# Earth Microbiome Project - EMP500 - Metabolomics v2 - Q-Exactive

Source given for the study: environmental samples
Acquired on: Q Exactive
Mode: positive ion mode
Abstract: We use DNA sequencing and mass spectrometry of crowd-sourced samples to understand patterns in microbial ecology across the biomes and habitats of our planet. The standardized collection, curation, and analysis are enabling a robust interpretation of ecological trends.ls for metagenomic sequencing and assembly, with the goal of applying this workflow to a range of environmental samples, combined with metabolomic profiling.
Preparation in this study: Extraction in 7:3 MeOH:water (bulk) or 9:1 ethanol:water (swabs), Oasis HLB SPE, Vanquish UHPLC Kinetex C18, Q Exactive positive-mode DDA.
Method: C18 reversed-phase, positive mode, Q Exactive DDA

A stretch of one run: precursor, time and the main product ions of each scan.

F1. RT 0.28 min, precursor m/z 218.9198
80.9479 3.1
82.9451 100.0
84.9596 2.8
90.9768 28.7
190.9872 2.9

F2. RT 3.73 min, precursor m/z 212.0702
56.9244 0.8
59.0226 0.7
85.9504 0.8
98.8877 0.8
209.9771 1.0
212.0706 100.0

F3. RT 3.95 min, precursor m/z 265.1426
51.9370 2.1
128.9535 4.1
265.1396 100.0

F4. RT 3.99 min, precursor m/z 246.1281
58.9725 1.2
74.1057 1.0
162.1914 1.3
246.1278 100.0

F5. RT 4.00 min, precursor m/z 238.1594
73.0870 1.5
76.1063 1.6
77.0515 1.6
220.0772 2.1
238.1607 100.0

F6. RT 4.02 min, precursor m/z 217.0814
80.9480 12.2
90.9768 3.6
119.0868 2.5
152.0333 3.1
155.0859 6.9
161.1084 3.7
171.0030 2.5
173.0416 6.7
174.1152 5.9
176.1074 3.6
184.0334 15.3
185.0420 6.0
188.1306 3.2
199.0575 17.2
200.0653 100.0

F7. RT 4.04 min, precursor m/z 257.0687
92.8594 28.9
104.9365 26.5
140.0681 62.9
168.9184 27.5
257.0677 100.0

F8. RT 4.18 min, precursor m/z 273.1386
85.9071 2.0
93.9084 1.8
218.8424 2.0
256.0928 4.2
273.1392 100.0

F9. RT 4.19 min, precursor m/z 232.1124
89.0019 1.9
215.0851 2.6
232.1122 100.0

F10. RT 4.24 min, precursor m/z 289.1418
90.9766 100.0
220.9344 25.5
289.1378 50.9

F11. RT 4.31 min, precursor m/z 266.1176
65.9835 1.9
81.8823 2.3
115.8904 2.0
149.9229 2.2
248.1090 4.5
266.1177 100.0

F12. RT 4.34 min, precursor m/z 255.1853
68.8787 1.9
213.1036 2.9
217.2547 2.3
236.1269 2.5
255.1855 100.0

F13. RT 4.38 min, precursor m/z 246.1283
207.9006 1.2
228.1402 1.6
228.2333 1.4
246.1275 100.0

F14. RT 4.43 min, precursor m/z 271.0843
53.0538 35.5
62.9644 37.4
126.0164 43.3
271.0837 100.0

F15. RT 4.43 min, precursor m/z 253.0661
253.0669 11.0
253.1059 2.6
253.1329 38.7
253.1710 100.0

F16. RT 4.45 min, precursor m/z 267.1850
74.9852 1.5
146.1231 1.8
226.1179 2.0
249.1117 2.3
267.1855 100.0

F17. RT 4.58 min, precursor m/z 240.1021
89.9121 1.4
124.0682 1.4
129.1099 1.4
163.0417 1.5
212.1441 1.9
222.0906 2.4
222.1283 4.1
225.0791 2.4
225.1151 15.3
240.1019 100.0

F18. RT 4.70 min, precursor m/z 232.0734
60.8994 8.9
232.0747 100.0

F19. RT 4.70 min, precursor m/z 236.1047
145.8386 2.7
170.8242 2.5
176.0600 5.3
202.1949 2.7
217.7598 2.2
236.1051 100.0

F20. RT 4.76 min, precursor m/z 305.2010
67.0562 2.1
250.7270 2.5
305.2011 100.0

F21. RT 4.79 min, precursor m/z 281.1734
82.9449 4.4
165.0889 3.8
220.0598 3.3
281.1703 100.0

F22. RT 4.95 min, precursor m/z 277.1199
50.9567 24.1
51.0619 23.2
236.1046 76.4
248.0210 32.8
259.1100 100.0

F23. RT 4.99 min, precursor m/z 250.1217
57.0704 3.7
134.9253 6.2
232.0754 8.6
250.1233 100.0

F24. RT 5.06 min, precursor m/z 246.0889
56.9993 17.4
64.0377 18.6
73.0312 19.1
148.8426 20.3
177.8897 21.5
246.0923 100.0

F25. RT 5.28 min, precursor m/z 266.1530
53.9956 5.1
83.9870 5.6
85.9480 5.7
153.8624 6.6
160.0757 39.3
174.0913 56.0
175.1434 7.0
266.1535 100.0

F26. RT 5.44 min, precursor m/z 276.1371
141.0963 5.4
258.1266 8.2
276.1381 100.0

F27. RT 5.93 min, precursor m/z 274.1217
102.0918 4.1
179.7977 4.4
256.7137 4.6
274.1226 100.0

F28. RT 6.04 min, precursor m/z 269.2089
51.9849 4.3
108.0348 6.3
209.0992 6.7
209.1165 36.6
227.1056 8.7
237.1121 10.4
241.9598 6.9
269.2084 100.0

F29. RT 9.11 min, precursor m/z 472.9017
64.9778 94.1
90.9767 6.9
200.9520 100.0
249.0665 11.5
305.1290 12.5
319.9155 6.4
328.7723 8.7
361.1931 39.0
417.2552 13.8

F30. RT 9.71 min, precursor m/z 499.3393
58.0099 5.7
71.0084 7.1
90.9768 32.8
158.9640 13.0
226.9514 16.3
491.9676 8.6
499.3397 100.0

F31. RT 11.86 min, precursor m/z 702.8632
90.9767 44.5
91.8644 2.5
112.9515 2.0
158.9641 52.3
183.7967 2.2
226.9517 100.0
294.9385 6.2
362.9265 12.1

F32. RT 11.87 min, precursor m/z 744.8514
64.9778 48.3
80.0784 2.6
90.9768 4.3
129.8563 2.1
154.8500 2.4
158.9642 4.1
183.8196 2.3
200.9521 100.0
226.9504 5.9
247.0518 2.5
282.7583 2.6
297.7070 2.3
336.9268 20.3
404.9152 6.6
429.4250 2.9
489.4379 2.6

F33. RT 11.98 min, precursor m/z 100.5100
57.9353 15.5
58.9431 5.2
59.0609 5.4
59.9307 100.0
72.9374 35.3
75.9456 6.0
89.0020 31.1
90.9477 24.5
93.9559 7.1
98.0073 14.3

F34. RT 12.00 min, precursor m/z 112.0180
70.9421 100.0
88.0043 2.9
88.9524 73.9
89.0020 58.4
98.0073 27.7
106.9630 20.0

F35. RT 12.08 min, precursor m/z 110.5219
72.9374 3.3
77.9990 18.2
87.0041 100.0
88.0042 15.5
90.9477 4.3
96.0093 6.9
97.0095 6.3
108.9583 2.4

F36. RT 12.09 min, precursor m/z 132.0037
62.9295 31.0
72.9374 100.0
73.0287 3.7
88.0043 43.3
89.0020 16.9
90.9033 23.3
90.9477 77.2
97.0095 18.2
98.0073 7.9
99.0033 17.2
100.0241 2.9
108.9139 3.0
108.9583 23.1
113.9637 65.4
115.9641 5.7
117.9592 2.7
121.9661 23.9
122.0193 34.4

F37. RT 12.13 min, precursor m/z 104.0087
58.0656 2.9
60.9870 5.6
62.9295 41.9
78.9973 14.6
97.0077 100.0
99.0034 9.2
